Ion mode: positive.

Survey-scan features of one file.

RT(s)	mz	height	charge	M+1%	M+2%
168	126.956	3.0e0	-	-	-
170	110.018	7.1e0	-	-	-
170	197.909	4.1e0	-	-	-
170	205.092	3.0e0	-	-	-
171	141.962	3.2e1	-	-	-
171	132.102	7.1e0	-	-	-
171	331.020	6.1e0	-	-	-
172	111.024	1.9e1	-	-	-
172	158.007	1.5e1	-	-	-
172	129.950	4.1e0	-	-	-
173	114.969	8.1e0	-	-	-
173	139.961	4.1e0	-	-	-
174	184.971	5.2e0	-	-	-
175	186.962	2.4e1	-	-	-
175	159.970	1.0e1	-	-	-
175	520.271	3.0e0	-	-	-
175	100.510	7.1e0	-	-	-
176	171.992	7.1e0	-	-	-
176	328.200	9.1e0	-	-	-
177	128.955	3.1e1	-	-	-
177	145.935	1.2e1	-	-	-
177	159.978	7.0e0	-	-	-
178	102.014	7.1e0	-	-	-
178	115.963	6.1e0	-	-	-
178	102.091	5.9e0	-	-	-
179	110.019	8.1e0	-	-	-
180	112.023	5.4e0	-	-	-
182	111.022	1.9e1	-	-	-
182	195.918	4.1e0	-	-	-
182	187.951	6.9e0	-	-	-
182	149.957	4.1e0	-	-	-
183	435.229	2.7e0	-	-	-
183	115.969	1.2e1	-	-	-
183	129.965	4.1e0	-	-	-
184	100.513	4.1e0	-	-	-
184	155.972	2.0e0	-	-	-
185	186.961	2.9e1	-	-	-
186	326.211	4.1e0	-	-	-
187	116.073	5.1e0	-	-	-
188	112.969	7.5e0	-	-	-
188	111.021	2.2e1	-	-	-
188	114.971	1.0e1	-	-	-
188	100.508	5.1e0	-	-	-
190	117.958	6.0e0	-	-	-
190	141.964	3.7e1	-	-	-
191	206.108	3.5e1	-	-	-
191	102.129	3.0e0	-	-	-
191	126.965	3.0e0	-	-	-
192	146.063	2.8e1	-	-	-
192	192.069	2.4e1	-	-	-
192	209.093	1.2e1	-	-	-
192	110.023	6.9e0	-	-	-
192	275.897	3.0e0	-	-	-
192	159.974	8.5e0	-	-	-
192	190.094	6.1e0	-	-	-
192	412.110	4.1e0	-	-	-
193	114.979	6.2e0	-	-	-
193	503.167	4.1e0	-	-	-
193	128.955	3.4e1	-	-	-
193	406.139	2.2e1	-	-	-
193	156.974	6.1e0	-	-	-
194	176.972	5.1e0	-	-	-
194	102.093	5.1e0	-	-	-
195	112.019	1.1e1	-	-	-
196	128.956	3.7e1	-	-	-
196	100.511	7.1e0	-	-	-
196	110.020	9.1e0	-	-	-
196	102.036	5.1e0	-	-	-
197	420.158	1.0e1	-	-	-
198	112.016	6.1e0	-	-	-
198	102.013	4.1e0	-	-	-
200	149.950	6.1e0	-	-	-
200	169.061	3.0e0	-	-	-
201	261.146	1.6e1	-	-	-
201	114.974	1.3e1	-	-	-
201	100.509	7.1e0	-	-	-
201	112.959	7.1e0	-	-	-
201	263.149	4.5e0	-	-	-
202	115.966	9.7e0	-	-	-
202	418.243	5.1e0	-	-	-
203	128.953	3.4e1	-	-	-
203	171.989	5.1e0	-	-	-
203	458.249	6.1e0	-	-	-
204	599.170	2.4e1	-	-	-
204	403.230	4.1e0	-	-	-
204	111.522	3.0e0	-	-	-
205	600.185	7.1e0	-	-	-
206	147.047	1.5e1	-	-	-
206	116.973	3.6e0	-	-	-
206	117.940	9.4e0	-	-	-
206	100.513	8.1e0	-	-	-
207	110.024	1.0e1	-	-	-
208	158.010	1.7e1	-	-	-
209	139.023	5.1e0	-	-	-
210	612.180	1.8e1	-	-	-
210	112.963	1.2e1	-	-	-
211	149.962	6.1e0	-	-	-
211	433.229	7.4e0	-	-	-
212	114.971	1.0e1	-	-	-
212	115.969	7.1e0	-	-	-
212	468.063	6.1e0	-	-	-
212	120.019	3.0e0	-	-	-
213	334.049	3.8e1	-	-	-
213	117.095	2.6e1	-	-	-
213	163.139	3.0e0	-	-	-
215	130.013	1.1e1	-	-	-
216	634.067	3.8e1	-	-	-
216	564.137	2.2e1	-	-	-
216	112.014	8.1e0	-	-	-
216	619.113	1.2e1	-	-	-
216	339.557	7.1e0	-	-	-
216	587.279	3.6e0	-	-	-
217	169.981	1.1e1	-	-	-
217	141.967	2.9e1	-	-	-
217	111.980	5.1e0	-	-	-
218	111.522	4.1e0	-	-	-
219	102.014	9.1e0	-	-	-
219	482.129	2.0e0	-	-	-
219	447.092	2.0e0	-	-	-
219	117.954	8.1e0	-	-	-
220	158.014	1.5e1	-	-	-
220	155.001	6.1e0	-	-	-
221	112.019	1.6e1	-	-	-
221	147.049	1.4e1	-	-	-
221	139.028	6.1e0	-	-	-
221	128.033	3.0e0	-	-	-
222	317.224	1.0e1	-	-	-
222	186.962	2.7e1	-	-	-
223	112.963	1.1e1	-	-	-
223	583.155	7.1e0	-	-	-
223	504.237	2.0e0	-	-	-
223	127.969	2.0e0	-	-	-
223	115.966	7.5e0	-	-	-
224	115.970	1.0e1	-	-	-
224	128.955	3.2e1	-	-	-
224	264.150	3.0e0	-	-	-
224	131.970	3.0e0	-	-	-
225	141.963	3.9e1	-	-	-
225	727.206	1.5e1	-	-	-
226	111.022	2.6e1	-	-	-
226	172.002	8.1e0	-	-	-
226	110.022	1.1e1	-	-	-
227	110.018	9.1e0	-	-	-
227	158.009	1.7e1	-	-	-
228	614.157	2.4e1	-	-	-
228	675.111	1.6e1	-	-	-
228	154.997	1.0e1	-	-	-
228	632.080	7.1e0	-	-	-
228	629.143	7.1e0	-	-	-
228	607.127	5.1e0	-	-	-
229	112.958	1.2e1	-	-	-
230	727.218	3.0e1	-	-	-
230	143.040	4.1e0	-	-	-
231	406.173	3.7e1	-	-	-
231	607.605	2.7e1	-	-	-
231	609.131	2.6e1	-	-	-
231	581.551	8.1e0	-	-	-
231	597.155	2.8e1	-	-	-
231	585.435	6.9e0	-	-	-
231	652.083	5.1e0	-	-	-
233	587.150	3.0e1	-	-	-
233	100.511	8.1e0	-	-	-
234	158.003	1.2e1	-	-	-
235	1276.278	3.7e1	-	-	-
235	112.019	1.1e1	-	-	-
235	450.122	3.8e1	-	-	-
236	710.078	1.4e1	-	-	-
237	515.154	3.3e1	-	-	-
237	115.967	1.2e1	-	-	-
237	114.973	1.1e1	-	-	-
237	130.014	6.1e0	-	-	-
237	117.936	4.1e0	-	-	-
237	758.244	1.6e1	-	-	-
237	640.285	1.5e1	-	-	-
238	138.978	5.1e0	-	-	-
238	291.177	2.7e1	-	-	-
238	156.982	2.0e0	-	-	-
239	158.010	1.5e1	-	-	-
239	727.213	1.3e1	-	-	-
240	137.995	4.1e0	-	-	-
240	622.267	4.1e0	-	-	-
240	172.001	7.1e0	-	-	-
240	141.005	4.1e0	-	-	-
240	584.075	2.0e0	-	-	-
241	610.282	1.6e1	-	-	-
241	102.094	8.1e0	-	-	-
242	592.271	8.1e0	-	-	-
242	102.033	7.1e0	-	-	-
242	331.154	3.0e0	-	-	-
242	652.827	3.7e1	-	-	-
242	159.968	9.1e0	-	-	-
242	641.261	2.0e0	-	-	-
243	128.956	3.1e1	-	-	-
243	664.086	1.6e1	-	-	-
243	100.515	8.1e0	-	-	-
243	126.963	4.1e0	-	-	-
243	111.518	4.1e0	-	-	-
243	117.945	5.6e0	-	-	-
244	957.170	2.9e1	-	-	-
244	433.113	2.2e1	-	-	-
